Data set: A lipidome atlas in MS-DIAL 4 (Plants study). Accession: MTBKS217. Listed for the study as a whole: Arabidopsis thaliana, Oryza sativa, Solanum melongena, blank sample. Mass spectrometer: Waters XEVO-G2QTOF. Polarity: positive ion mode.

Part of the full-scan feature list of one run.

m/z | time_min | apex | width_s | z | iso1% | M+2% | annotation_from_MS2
876.804 | 9.01 | 6.0e4 | 10 | 1 | 61 | 20 | TG 52:2, C55H102O6 [M+NH4]+
917.833 | 9.01 | 6.2e3 | 10 | 1 | 79 | - |
902.820 | 9.08 | 2.3e5 | 7 | 1 | 61 | 21 | TG 54:3, C57H104O6 [M+NH4]+
943.847 | 9.08 | 1.5e4 | 9 | 1 | 75 | - |
907.777 | 9.08 | 8.2e3 | 7 | 1 | 59 | 24 |
978.854 | 9.08 | 3.2e3 | 10 | 1 | 53 | - |
1018.909 | 9.08 | 2.8e3 | 7 | - | - | - |
928.835 | 9.15 | 2.1e5 | 12 | 1 | 65 | 24 | TG 56:4, C59H106O6 [M+NH4]+
692.635 | 9.15 | 4.8e4 | 9 | 1 | 53 | 14 | C47H82NO2+
842.774 | 9.15 | 1.6e4 | 9 | 1 | 64 | - |
969.862 | 9.15 | 1.0e4 | 12 | 1 | 95 | 48 |
397.383 | 9.15 | 1.0e4 | 9 | - | - | - |
933.791 | 9.15 | 6.2e3 | 12 | 1 | 58 | - |
545.508 | 9.15 | 5.7e3 | 7 | 1 | 15 | - |
880.792 | 9.19 | 2.8e4 | 9 | - | - | - |
882.797 | 9.19 | 5.9e3 | 9 | 1 | 11 | 7 |
409.383 | 9.19 | 3.0e3 | 10 | - | - | - |
660.665 | 9.22 | 1.9e4 | 10 | 1 | 42 | 9 |
778.745 | 9.22 | 1.6e4 | 8 | 1 | 58 | - |
954.851 | 9.25 | 1.1e5 | 9 | 1 | 69 | 26 | TG 58:5, C61H108O6 [M+NH4]+
982.862 | 9.28 | 1.4e4 | 9 | 1 | 78 | 39 |
995.877 | 9.28 | 6.7e3 | 9 | 1 | 76 | - |
959.812 | 9.28 | 4.0e3 | 11 | 1 | 80 | - |
686.682 | 9.28 | 3.6e3 | 10 | 1 | 60 | - |
740.713 | 9.31 | 3.0e4 | 7 | 1 | 43 | 16 |
781.740 | 9.31 | 3.2e3 | 7 | 1 | 76 | - |
830.774 | 9.34 | 3.3e3 | 6 | 1 | 62 | - |
680.633 | 9.35 | 6.1e3 | 9 | - | - | - |
980.867 | 9.39 | 1.3e4 | 8 | 1 | 72 | - | C63H114NO6+
992.845 | 9.39 | 6.8e3 | 11 | 1 | 72 | - |
878.816 | 9.41 | 2.0e4 | 6 | 1 | 59 | - |
880.796 | 9.41 | 1.6e4 | 7 | 1 | 53 | 19 |
904.833 | 9.46 | 9.5e4 | 11 | 1 | 63 | 20 | TG 54:2, C57H106O6 [M+NH4]+
945.858 | 9.46 | 5.1e3 | 13 | 1 | 94 | - |
930.848 | 9.49 | 1.4e5 | 10 | 1 | 61 | 24 |
818.775 | 9.49 | 7.1e4 | 6 | 1 | 63 | 20 |
859.802 | 9.49 | 4.2e3 | 6 | - | - | - |
694.649 | 9.51 | 3.4e4 | 9 | 1 | 52 | 16 | C47H84NO2+
397.382 | 9.51 | 1.0e4 | 9 | 1 | 27 | - |
971.875 | 9.51 | 7.4e3 | 14 | 1 | 87 | - |
844.790 | 9.54 | 3.8e3 | 9 | 1 | 55 | - |
935.810 | 9.54 | 3.5e3 | 10 | 1 | 84 | - |
780.759 | 9.57 | 1.5e4 | 7 | 1 | 61 | - |
998.899 | 9.57 | 6.5e3 | 9 | 1 | 55 | 34 |
956.862 | 9.61 | 1.2e5 | 7 | 1 | 69 | 26 | TG 58:4, C61H110O6 [M+NH4]+
662.680 | 9.61 | 8.9e3 | 7 | 1 | 50 | 9 |
984.880 | 9.61 | 7.7e3 | 13 | 1 | 83 | 35 |
998.886 | 9.61 | 7.3e3 | 12 | - | - | - |
997.888 | 9.61 | 6.4e3 | 8 | - | - | - |
961.821 | 9.61 | 5.1e3 | 8 | 1 | 85 | 15 |
908.817 | 9.66 | 4.7e4 | 6 | 1 | 70 | 23 |
545.507 | 9.66 | 6.4e3 | 9 | 1 | 45 | - |
768.744 | 9.66 | 6.3e3 | 8 | 1 | 58 | 18 |
949.847 | 9.66 | 4.2e3 | 10 | - | - | - |
950.852 | 9.66 | 4.2e3 | 6 | - | - | - |
982.875 | 9.73 | 2.1e4 | 8 | 1 | 62 | - | C63H116NO6+
688.694 | 9.80 | 2.2e4 | 6 | 1 | 49 | 12 |
714.710 | 9.80 | 3.6e3 | 6 | 1 | 45 | - |
1020.872 | 9.85 | 5.2e3 | 10 | 1 | 89 | 46 |
908.822 | 9.86 | 1.6e4 | 7 | 1 | 59 | - |
990.883 | 9.89 | 4.6e3 | 6 | 1 | 40 | - |
989.878 | 9.89 | 3.5e3 | 5 | - | - | - |
948.850 | 9.92 | 4.4e4 | 7 | 1 | 72 | 26 |
906.844 | 9.92 | 9.6e3 | 7 | 1 | 63 | - |
983.875 | 9.92 | 3.5e3 | 6 | - | - | - |
846.802 | 9.94 | 5.5e4 | 8 | 1 | 63 | 23 |
932.862 | 9.94 | 2.8e4 | 10 | 1 | 66 | 23 | C59H114NO6+
756.755 | 9.94 | 5.7e3 | 8 | 1 | 66 | - |
887.831 | 9.94 | 3.5e3 | 8 | 1 | 84 | - |
958.876 | 9.96 | 4.1e4 | 13 | 1 | 65 | 34 | TG 58:3, C61H112O6 [M+NH4]+
961.876 | 9.96 | 5.2e3 | 12 | 1 | 38 | - |
664.695 | 9.96 | 5.0e3 | 6 | - | - | - |
910.834 | 9.99 | 4.8e4 | 8 | 1 | 70 | 25 |
782.764 | 9.99 | 4.0e3 | 9 | 1 | 74 | - |
638.672 | 9.99 | 3.7e3 | 8 | - | - | - |
952.868 | 9.99 | 3.6e3 | 8 | - | - | - |
951.860 | 10.02 | 3.6e3 | 14 | - | - | - |
999.902 | 10.05 | 3.6e3 | 14 | 1 | 77 | - |
984.892 | 10.08 | 2.2e4 | 8 | 1 | 73 | 28 | C63H118NO6+
899.838 | 10.08 | 4.4e3 | 5 | 1 | 33 | - |
898.838 | 10.09 | 4.3e3 | 9 | - | - | - |
690.709 | 10.15 | 1.4e4 | 6 | 1 | 50 | 11 |
796.786 | 10.15 | 3.5e3 | 7 | 1 | 49 | - |
716.724 | 10.15 | 3.4e3 | 5 | 1 | 55 | 20 |
886.833 | 10.19 | 2.7e4 | 6 | 1 | 69 | 23 |
1000.849 | 10.19 | 3.7e3 | 7 | 1 | 63 | 29 |
1010.910 | 10.20 | 4.0e3 | 7 | 1 | 69 | 38 |
928.872 | 10.21 | 2.8e3 | 5 | 1 | 32 | - |
910.834 | 10.22 | 1.3e4 | 6 | 1 | 68 | - |
848.819 | 10.30 | 5.5e4 | 6 | 1 | 65 | 22 |
889.846 | 10.30 | 5.5e3 | 7 | 1 | 79 | - |
976.883 | 10.35 | 8.4e4 | 6 | 1 | 74 | 27 |
979.885 | 10.35 | 4.6e3 | 7 | 1 | 29 | - |
716.732 | 10.35 | 2.9e3 | 10 | 1 | 65 | - |
886.836 | 10.37 | 2.3e4 | 6 | 1 | 67 | 24 |
1017.911 | 10.37 | 8.1e3 | 8 | 1 | 100 | - |
934.879 | 10.37 | 3.0e3 | 9 | 1 | 52 | - |
1067.757 | 10.37 | 2.8e3 | 8 | 1 | 66 | - |
912.852 | 10.39 | 1.4e4 | 6 | 1 | 79 | 26 |
960.894 | 10.41 | 7.4e3 | 13 | - | - | - |
988.913 | 10.41 | 2.8e3 | 13 | - | - | - |
961.897 | 10.44 | 4.5e3 | 14 | 1 | 47 | - |
810.806 | 10.48 | 6.5e3 | 5 | 1 | 69 | 24 |
810.801 | 10.48 | 6.1e3 | 5 | 1 | 73 | - |
692.726 | 10.52 | 1.2e4 | 5 | 1 | 42 | - |
1012.925 | 10.53 | 3.7e3 | 5 | - | - | - |
666.712 | 10.53 | 3.2e3 | 5 | - | - | - |
986.910 | 10.56 | 7.8e3 | 9 | 1 | 70 | - |
926.868 | 10.56 | 4.6e3 | 5 | 1 | 81 | - |
886.835 | 10.59 | 9.7e3 | 5 | 1 | 61 | 26 |
1016.912 | 10.59 | 4.8e3 | 4 | 1 | 63 | - |
1017.931 | 10.59 | 2.9e3 | 5 | 1 | 46 | - |
912.852 | 10.62 | 4.4e3 | 6 | 1 | 81 | - |
952.883 | 10.62 | 2.8e3 | 8 | 1 | 91 | - |
914.866 | 10.65 | 4.6e4 | 7 | 1 | 69 | 23 |
824.818 | 10.65 | 2.2e4 | 7 | 1 | 60 | 19 |
955.890 | 10.65 | 4.4e3 | 7 | 1 | 86 | - |
850.835 | 10.69 | 1.6e4 | 6 | 1 | 61 | 24 |
978.898 | 10.72 | 7.8e4 | 6 | 1 | 75 | 29 |
1019.925 | 10.72 | 8.1e3 | 7 | 1 | 98 | 36 |
1069.771 | 10.72 | 3.3e3 | 8 | 1 | 66 | 32 |
914.865 | 10.85 | 4.5e3 | 6 | 1 | 66 | 12 |
940.883 | 10.88 | 1.3e4 | 6 | 1 | 68 | 28 |
958.914 | 11.00 | 4.3e3 | 5 | - | - | - |
916.881 | 11.01 | 3.9e4 | 7 | 1 | 64 | 23 |
957.905 | 11.02 | 4.4e3 | 8 | - | - | - |
1044.944 | 11.05 | 6.1e3 | 6 | 1 | 75 | 37 |
954.897 | 11.08 | 3.7e4 | 7 | 1 | 75 | 25 |
996.928 | 11.08 | 3.8e3 | 7 | 1 | 42 | 15 |
720.756 | 11.08 | 3.6e3 | 6 | - | - | - |
995.925 | 11.08 | 3.5e3 | 8 | - | - | - |
980.913 | 11.11 | 2.5e4 | 6 | 1 | 79 | 31 |
940.879 | 11.11 | 3.4e3 | 6 | 1 | 73 | - |
1022.947 | 11.11 | 3.0e3 | 7 | 1 | 47 | 26 |
852.851 | 11.20 | 3.5e3 | 6 | 1 | 62 | 22 |
878.868 | 11.21 | 1.4e4 | 7 | 1 | 66 | 22 |
892.884 | 11.42 | 1.6e4 | 7 | 1 | 73 | 21 |
1047.967 | 11.44 | 3.9e3 | 8 | 1 | 45 | 12 |
918.899 | 11.47 | 1.1e4 | 7 | 1 | 64 | 33 |
1046.962 | 11.47 | 5.4e3 | 7 | - | - | - |
1008.945 | 11.68 | 1.7e4 | 7 | 1 | 75 | 29 |
982.930 | 11.68 | 5.0e3 | 7 | 1 | 92 | 28 |
1049.970 | 11.69 | 3.1e3 | 7 | - | - | - |
946.932 | 12.11 | 8.1e3 | 7 | - | - | - |
947.935 | 12.13 | 6.4e3 | 7 | - | - | - |
170.129 | 12.19 | 3.0e3 | 157 | - | - | - |
871.576 | 12.30 | 3.2e3 | 1 | 1 | 68 | - |
1010.966 | 12.43 | 3.3e3 | 8 | - | - | - |
